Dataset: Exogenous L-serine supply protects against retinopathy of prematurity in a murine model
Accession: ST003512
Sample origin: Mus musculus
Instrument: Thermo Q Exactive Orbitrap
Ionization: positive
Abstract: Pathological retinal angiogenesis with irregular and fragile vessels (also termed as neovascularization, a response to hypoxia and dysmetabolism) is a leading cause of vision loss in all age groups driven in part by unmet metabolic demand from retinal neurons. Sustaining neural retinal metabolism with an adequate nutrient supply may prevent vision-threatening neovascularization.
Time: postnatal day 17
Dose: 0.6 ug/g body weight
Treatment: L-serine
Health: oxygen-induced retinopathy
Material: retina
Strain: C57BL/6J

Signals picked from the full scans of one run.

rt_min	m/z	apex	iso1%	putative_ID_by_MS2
3.09	151.030	5.4e5	-
3.09	239.034	4.2e5	-
3.09	141.010	3.6e5	-
3.11	172.115	1.0e7	8
3.11	174.131	5.6e6	9
3.11	217.106	5.9e5	-
3.11	216.195	5.3e5	-
3.14	224.083	1.5e7	11	C12H15ClNO+
3.14	116.053	1.9e6	-
3.14	254.093	1.9e6	15
3.14	762.593	7.9e5	-
3.14	341.040	7.0e5	16
3.14	207.158	5.0e5	-
3.14	428.372	4.8e5	24
3.14	190.125	3.7e5	-
3.17	331.204	1.6e6	17
3.17	426.356	6.3e5	29
3.17	309.226	6.1e5	12
3.17	787.602	4.5e5	-
3.17	424.341	4.1e5	24
3.17	173.080	3.3e5	-
3.20	400.341	2.5e6	25
3.20	163.132	6.8e5	-
3.20	308.206	6.7e5	-
3.20	443.231	6.5e5	29
3.20	398.325	6.5e5	31
3.20	171.149	6.0e5	-
3.20	291.179	5.8e5	-
3.20	388.225	3.7e5	18
3.22	272.130	2.0e6	13
3.22	568.338	9.8e5	29	LPC 22:6, C30H50NO7P [M+H]+
3.22	526.292	7.0e5	28
3.22	130.159	4.9e5	-
3.22	703.573	3.6e5	50
3.22	276.138	3.5e5	-
3.25	372.309	7.1e6	21
3.25	524.370	1.8e6	27	LPC 18:0, C26H54NO7P [M+H]+
3.25	251.184	1.0e6	12
3.25	522.354	7.9e5	28
3.25	329.152	7.9e5	15
